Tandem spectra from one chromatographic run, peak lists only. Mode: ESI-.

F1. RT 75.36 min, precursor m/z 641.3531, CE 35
# DOMINANT (over 50%)
623.4125

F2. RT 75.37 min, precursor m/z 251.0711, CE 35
# DOMINANT (over 50%)
223.1588
# MAJOR (20 to 50%)
207.1332 / 222.1236
# MINOR (5 to 20%)
208.0598 / 206.1921 / 192.9973 / 233.0277 / 165.1829 / 234.9833 / 179.0762 / 148.9872 / 204.9832
# TRACE (up to 5%)
214.8964 / 177.0353

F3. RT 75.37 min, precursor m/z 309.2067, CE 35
# DOMINANT (over 50%)
291.3115
# MINOR (5 to 20%)
171.0664 / 201.1115

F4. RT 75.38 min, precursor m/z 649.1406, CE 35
# DOMINANT (over 50%)
631.5432 / 605.2575 / 325.1982 / 588.5977
# MAJOR (20 to 50%)
589.9413 / 333.3334 / 565.3338 / 366.8935 / 470.4839 / 510.5707 / 532.5341
# MINOR (5 to 20%)
401.3311 / 406.8164 / 567.7299

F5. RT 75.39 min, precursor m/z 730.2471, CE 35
# DOMINANT (over 50%)
503.2010 / 553.2881 / 554.2980
# MAJOR (20 to 50%)
552.1778 / 712.4178 / 521.2752 / 504.2424 / 502.2192 / 686.1265 / 501.2028 / 355.1336 / 520.2012 / 517.2604
# MINOR (5 to 20%)
535.5921

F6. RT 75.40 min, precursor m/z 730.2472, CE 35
# DOMINANT (over 50%)
554.3531 / 504.2715 / 503.2057 / 553.3545 / 522.1356
# MAJOR (20 to 50%)
686.2585 / 502.1923 / 712.2336 / 397.3385 / 552.4644 / 355.3235 / 372.1887 / 208.2207
# MINOR (5 to 20%)
352.9598

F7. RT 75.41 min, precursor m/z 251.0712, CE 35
# DOMINANT (over 50%)
223.1648 / 207.0849 / 233.2807
# MAJOR (20 to 50%)
209.1815 / 222.0446 / 208.1515 / 224.1888 / 179.1863 / 195.0900
# MINOR (5 to 20%)
134.9583 / 165.0476 / 109.0453 / 174.0808 / 205.9930

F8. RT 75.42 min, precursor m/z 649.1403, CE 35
# DOMINANT (over 50%)
605.4157
# MAJOR (20 to 50%)
610.0513 / 565.3745 / 633.0255
# MINOR (5 to 20%)
547.1820 / 631.1721 / 645.2447 / 440.3795 / 296.1944 / 465.1453 / 553.6022 / 507.4537 / 519.5592 / 588.9446

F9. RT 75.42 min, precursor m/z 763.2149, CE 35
# DOMINANT (over 50%)
569.4284
# MAJOR (20 to 50%)
613.4937 / 744.7595
# MINOR (5 to 20%)
633.2175 / 367.0593 / 709.5384 / 493.5099 / 717.6089 / 669.1851 / 673.0178 / 735.4792 / 379.2075 / 433.3696 / 287.1721

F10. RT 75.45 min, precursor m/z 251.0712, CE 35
# DOMINANT (over 50%)
207.1188 / 223.1921 / 222.1459
# MAJOR (20 to 50%)
209.2178 / 208.1373 / 179.1353 / 233.1668
# MINOR (5 to 20%)
149.0015 / 224.1608 / 234.9061 / 153.0523 / 236.1182 / 191.1425 / 155.0907

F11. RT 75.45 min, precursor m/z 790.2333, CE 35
# DOMINANT (over 50%)
743.7185 / 459.1954
# MAJOR (20 to 50%)
613.4356 / 343.2954 / 689.4395 / 611.3860 / 725.8439 / 727.3870
# MINOR (5 to 20%)
458.2315 / 771.7625 / 505.1900 / 445.2945 / 745.0849 / 722.4327

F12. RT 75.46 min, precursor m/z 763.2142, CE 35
# DOMINANT (over 50%)
613.5413 / 569.5276 / 719.3627
# MAJOR (20 to 50%)
541.4372 / 727.0102 / 745.6583 / 716.9304 / 617.3572 / 753.9731
# MINOR (5 to 20%)
449.9908 / 515.4119 / 463.3126 / 529.6983 / 493.0435

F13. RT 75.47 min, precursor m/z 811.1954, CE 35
# DOMINANT (over 50%)
765.3253

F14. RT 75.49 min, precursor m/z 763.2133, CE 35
# DOMINANT (over 50%)
569.6438 / 613.5290
# MAJOR (20 to 50%)
719.4775 / 673.0429 / 727.3502 / 744.6207 / 661.6709 / 759.7394 / 293.1752 / 716.9980
# MINOR (5 to 20%)
431.2418 / 698.6508 / 726.6564 / 527.2358

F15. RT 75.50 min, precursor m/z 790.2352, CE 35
# DOMINANT (over 50%)
656.1353 / 743.6105 / 621.5236 / 682.2308
# MAJOR (20 to 50%)
458.4281 / 751.5920 / 687.1480 / 771.3990 / 727.2718 / 421.3051 / 453.6682 / 744.5343 / 731.3452 / 547.4091

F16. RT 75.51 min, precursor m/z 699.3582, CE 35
# DOMINANT (over 50%)
653.2480
# MAJOR (20 to 50%)
681.5154 / 655.2682
# MINOR (5 to 20%)
615.9059 / 413.2260 / 663.1978 / 445.2515 / 447.4255 / 645.5603 / 526.4268 / 536.6822 / 683.4386 / 639.3732 / 491.1409

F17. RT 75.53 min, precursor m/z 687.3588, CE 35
# DOMINANT (over 50%)
285.1497 / 669.4655 / 655.2596 / 641.5226 / 225.0363
# MAJOR (20 to 50%)
416.3643 / 619.6258 / 289.1570 / 591.7022 / 649.7095 / 587.2160 / 666.6609 / 672.5417 / 255.0879

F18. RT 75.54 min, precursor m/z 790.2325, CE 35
# DOMINANT (over 50%)
743.2481 / 459.2139
# MAJOR (20 to 50%)
727.3031 / 697.1596 / 767.7553 / 457.3550 / 771.2167
# MINOR (5 to 20%)
330.2446 / 673.8204 / 744.7540 / 702.7372 / 575.3438 / 675.2438 / 456.3766

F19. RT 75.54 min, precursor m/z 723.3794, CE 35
# DOMINANT (over 50%)
677.1588
# MINOR (5 to 20%)
397.1657 / 705.2639 / 485.5500 / 572.6298 / 393.2631
# TRACE (up to 5%)
704.5401 / 706.4132 / 683.7032 / 660.7540 / 645.3836 / 391.9828

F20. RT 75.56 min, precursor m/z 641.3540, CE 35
# DOMINANT (over 50%)
624.4514
# MINOR (5 to 20%)
623.5433 / 211.1180
# TRACE (up to 5%)
598.6566

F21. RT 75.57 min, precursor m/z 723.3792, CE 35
# DOMINANT (over 50%)
677.2377
# MINOR (5 to 20%)
397.3476 / 676.5905
# TRACE (up to 5%)
679.1017

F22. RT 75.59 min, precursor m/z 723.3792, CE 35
# DOMINANT (over 50%)
678.3022 / 677.4249
# MINOR (5 to 20%)
398.3235 / 397.4197 / 705.8073 / 328.3029 / 434.2094 / 703.7651 / 637.7641
# TRACE (up to 5%)
679.8260 / 321.1054 / 590.8986 / 401.7041 / 689.4089

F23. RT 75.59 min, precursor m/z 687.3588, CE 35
# DOMINANT (over 50%)
669.2295 / 623.3620
# MAJOR (20 to 50%)
625.4544 / 643.4356 / 641.8600 / 640.9009 / 377.1173 / 587.0722 / 650.6633 / 427.3552
# MINOR (5 to 20%)
612.1413 / 542.2651 / 628.2239 / 602.9235

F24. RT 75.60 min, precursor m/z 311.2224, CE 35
# DOMINANT (over 50%)
293.2608
# MINOR (5 to 20%)
183.0777 / 211.1320 / 275.3255 / 201.2259 / 171.1526

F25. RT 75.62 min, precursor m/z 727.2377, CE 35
# DOMINANT (over 50%)
551.3366 / 501.1778
# MAJOR (20 to 50%)
519.3398 / 683.4448
# MINOR (5 to 20%)
515.1899 / 395.2537 / 709.5295 / 533.2869 / 371.2260 / 353.2797 / 457.3460 / 503.1986 / 537.2781 / 489.2802

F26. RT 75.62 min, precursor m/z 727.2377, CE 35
# DOMINANT (over 50%)
501.2307 / 551.2232
# MAJOR (20 to 50%)
552.2422 / 502.4213 / 519.2183
# MINOR (5 to 20%)
395.1690 / 537.3129 / 353.2844 / 371.1430 / 709.2704 / 515.3008 / 533.2037 / 683.2861 / 489.4185

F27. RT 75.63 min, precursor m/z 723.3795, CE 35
# DOMINANT (over 50%)
677.2520
# MINOR (5 to 20%)
397.2681

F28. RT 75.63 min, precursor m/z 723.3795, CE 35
# DOMINANT (over 50%)
677.2857
# MAJOR (20 to 50%)
678.3560
# TRACE (up to 5%)
397.2107

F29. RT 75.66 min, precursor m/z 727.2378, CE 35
# DOMINANT (over 50%)
551.2592 / 501.2008
# MAJOR (20 to 50%)
519.3112
# MINOR (5 to 20%)
533.3163 / 709.3907 / 371.2299 / 537.3114 / 515.3126 / 395.2466 / 341.2064 / 309.2905 / 683.4598 / 353.2641 / 457.3080

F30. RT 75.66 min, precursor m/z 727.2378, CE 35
# DOMINANT (over 50%)
501.2254 / 551.2892
# MAJOR (20 to 50%)
552.3672 / 519.2322 / 502.1735 / 395.2275
# MINOR (5 to 20%)
353.1348 / 537.3148 / 683.2679 / 341.2347 / 371.1589 / 515.3217 / 533.3590 / 520.3199

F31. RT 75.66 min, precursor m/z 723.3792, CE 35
# DOMINANT (over 50%)
677.2761
# MAJOR (20 to 50%)
678.3008

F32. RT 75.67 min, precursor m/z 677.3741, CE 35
# DOMINANT (over 50%)
397.2004
# MAJOR (20 to 50%)
415.2250
# MINOR (5 to 20%)
623.5139 / 235.0781 / 305.2064 / 659.2831
# TRACE (up to 5%)
287.1230

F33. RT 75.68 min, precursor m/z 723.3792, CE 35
# DOMINANT (over 50%)
678.3206 / 679.3996
# MINOR (5 to 20%)
398.1102 / 706.2133 / 707.3105 / 399.1554 / 705.3719 / 677.1370 / 683.8586 / 693.3374 / 689.2787
# TRACE (up to 5%)
619.3129

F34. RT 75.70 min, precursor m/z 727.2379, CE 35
# DOMINANT (over 50%)
551.3099 / 501.2605
# MAJOR (20 to 50%)
680.2625
# MINOR (5 to 20%)
395.0962 / 519.2642 / 709.2402 / 683.4643 / 353.2396 / 533.3088 / 537.2469 / 489.3852 / 515.1613 / 457.3023 / 371.1459

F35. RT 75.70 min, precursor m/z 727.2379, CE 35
# DOMINANT (over 50%)
501.2205 / 551.2158
# MAJOR (20 to 50%)
552.3124 / 502.2416 / 395.2567
# MINOR (5 to 20%)
519.2607 / 709.2148 / 515.3328 / 353.1291 / 683.4306 / 341.1336 / 371.1964 / 537.3171 / 457.2589

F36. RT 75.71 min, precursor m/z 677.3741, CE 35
# DOMINANT (over 50%)
397.2023
# MAJOR (20 to 50%)
415.2261
# MINOR (5 to 20%)
623.4839 / 305.1605 / 235.0397 / 287.1902
# TRACE (up to 5%)
279.1341

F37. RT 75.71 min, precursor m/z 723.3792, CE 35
# DOMINANT (over 50%)
679.3724 / 678.2197
# MINOR (5 to 20%)
397.2906 / 602.4291 / 399.3253 / 519.2692 / 398.4847
# TRACE (up to 5%)
707.2227 / 681.3396 / 673.0469 / 681.9568

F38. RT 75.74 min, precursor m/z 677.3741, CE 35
# DOMINANT (over 50%)
397.2625
# MAJOR (20 to 50%)
415.2424
# MINOR (5 to 20%)
305.2247 / 235.1412 / 279.2810 / 623.4628

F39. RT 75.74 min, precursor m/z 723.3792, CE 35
# DOMINANT (over 50%)
679.3809 / 678.5259
# MINOR (5 to 20%)
398.2152 / 397.2670 / 677.2943

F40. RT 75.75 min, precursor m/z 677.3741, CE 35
# DOMINANT (over 50%)
397.1965 / 398.2477
# MAJOR (20 to 50%)
415.1669 / 416.2822
# MINOR (5 to 20%)
624.3535 / 305.1326 / 642.3380 / 287.1688 / 236.1854
# TRACE (up to 5%)
380.0976

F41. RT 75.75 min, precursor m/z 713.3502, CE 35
# DOMINANT (over 50%)
397.1873
# MAJOR (20 to 50%)
415.2597 / 677.2226
# MINOR (5 to 20%)
235.1348 / 305.0807 / 279.2033
# TRACE (up to 5%)
604.9443

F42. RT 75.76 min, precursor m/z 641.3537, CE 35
# DOMINANT (over 50%)
623.5021
# TRACE (up to 5%)
595.2674 / 545.3814 / 447.3304 / 211.1916

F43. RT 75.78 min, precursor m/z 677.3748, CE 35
# DOMINANT (over 50%)
397.1572 / 398.2628
# MAJOR (20 to 50%)
415.1534 / 416.1891
# MINOR (5 to 20%)
287.1766 / 305.0825 / 624.5121 / 235.0526
# TRACE (up to 5%)
323.1541 / 306.0485

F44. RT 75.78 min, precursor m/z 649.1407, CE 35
# DOMINANT (over 50%)
605.2787
# MAJOR (20 to 50%)
604.4266
# MINOR (5 to 20%)
564.9908 / 590.5566 / 603.2050 / 615.4772 / 519.7072 / 460.6978 / 505.4689 / 629.2186 / 617.5450 / 621.5101 / 353.0242 / 293.3471

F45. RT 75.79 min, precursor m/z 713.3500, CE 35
# DOMINANT (over 50%)
397.2662
# MAJOR (20 to 50%)
415.1639 / 677.2888
# MINOR (5 to 20%)
279.1541 / 305.3151
# TRACE (up to 5%)
460.1750 / 694.5446

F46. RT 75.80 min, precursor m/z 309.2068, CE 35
# DOMINANT (over 50%)
291.2420
# MINOR (5 to 20%)
197.0977

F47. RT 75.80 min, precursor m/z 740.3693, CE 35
# DOMINANT (over 50%)
694.4443
# MAJOR (20 to 50%)
629.6672
# MINOR (5 to 20%)
574.2375 / 721.5429 / 412.3876 / 399.0610 / 409.3673 / 709.0079 / 684.7267 / 692.5522 / 633.2236
# TRACE (up to 5%)
722.2925 / 384.3868

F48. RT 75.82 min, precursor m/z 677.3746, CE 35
# DOMINANT (over 50%)
397.1815 / 398.2677
# MAJOR (20 to 50%)
415.2349 / 416.2599
# MINOR (5 to 20%)
305.1699 / 235.1277
# TRACE (up to 5%)
287.1737

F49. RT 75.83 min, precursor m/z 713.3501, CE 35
# DOMINANT (over 50%)
397.2493
# MAJOR (20 to 50%)
677.2548 / 415.2556

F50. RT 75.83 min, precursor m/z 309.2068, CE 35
# DOMINANT (over 50%)
291.2255
# MINOR (5 to 20%)
197.1428

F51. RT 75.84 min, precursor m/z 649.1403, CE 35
# DOMINANT (over 50%)
605.2120 / 603.2776
# MAJOR (20 to 50%)
631.6802 / 579.6047
# MINOR (5 to 20%)
468.8191 / 463.2308 / 472.7112 / 556.4337 / 581.3188 / 296.2234 / 461.5244 / 563.5478 / 575.5259 / 448.3986

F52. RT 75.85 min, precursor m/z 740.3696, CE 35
# DOMINANT (over 50%)
694.0180 / 575.0584 / 722.7419
# MAJOR (20 to 50%)
456.1661 / 557.7115 / 694.7068
# MINOR (5 to 20%)
521.8431 / 704.1441 / 580.3251 / 565.1859 / 695.4268 / 391.4089 / 471.0086 / 712.8821

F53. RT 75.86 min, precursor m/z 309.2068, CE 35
# DOMINANT (over 50%)
291.2332
# MINOR (5 to 20%)
197.1542

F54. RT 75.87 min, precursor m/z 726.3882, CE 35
# DOMINANT (over 50%)
679.2914
# MAJOR (20 to 50%)
680.3547
# MINOR (5 to 20%)
678.6033 / 399.2344 / 367.2056 / 677.3786 / 398.0768 / 397.2256 / 698.0402
# TRACE (up to 5%)
681.4260 / 351.3380 / 380.9219 / 490.1294

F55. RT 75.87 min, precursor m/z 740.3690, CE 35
# DOMINANT (over 50%)
575.1734 / 693.3906 / 696.3710 / 711.6635 / 723.1164 / 722.4799 / 694.7261
# MAJOR (20 to 50%)
617.4907 / 624.2632 / 245.2893 / 717.4863 / 318.0735 / 408.4023 / 555.3757

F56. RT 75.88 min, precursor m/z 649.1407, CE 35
# DOMINANT (over 50%)
605.3549
# MINOR (5 to 20%)
631.3320 / 617.4265 / 373.4432 / 445.3123 / 491.5432 / 347.3790 / 587.2618 / 588.6182 / 413.2561 / 447.2842 / 516.9128 / 431.2573 / 459.6618

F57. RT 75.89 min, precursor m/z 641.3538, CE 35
# DOMINANT (over 50%)
623.4516
# TRACE (up to 5%)
545.3871

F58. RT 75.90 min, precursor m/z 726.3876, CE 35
# DOMINANT (over 50%)
680.2809 / 679.2797
# MINOR (5 to 20%)
446.0230 / 677.2532 / 399.1749 / 416.4777 / 464.2311 / 707.4894 / 698.4290 / 367.1146 / 670.3310 / 616.1761 / 314.1566 / 638.6473

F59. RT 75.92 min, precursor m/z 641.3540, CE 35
# DOMINANT (over 50%)
623.4283
# MINOR (5 to 20%)
545.3014

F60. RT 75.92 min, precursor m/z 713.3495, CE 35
# DOMINANT (over 50%)
397.1624
# MAJOR (20 to 50%)
398.2682 / 415.3434 / 677.1683 / 678.2385 / 279.2999
# MINOR (5 to 20%)
416.1066 / 235.0625 / 305.1399 / 670.6823 / 287.1479
# TRACE (up to 5%)
563.0203 / 682.7319 / 641.2985

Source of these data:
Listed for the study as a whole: Petroselinum crispum, blank sample
MS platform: LTQ-FT (Thermo Fisher Scientific)
Sample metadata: tissue: shoot; treatment: cultivation shelf grown, 15N labeled; organism: Petroselinum crispum
Study: LC-MS analysis of parsley
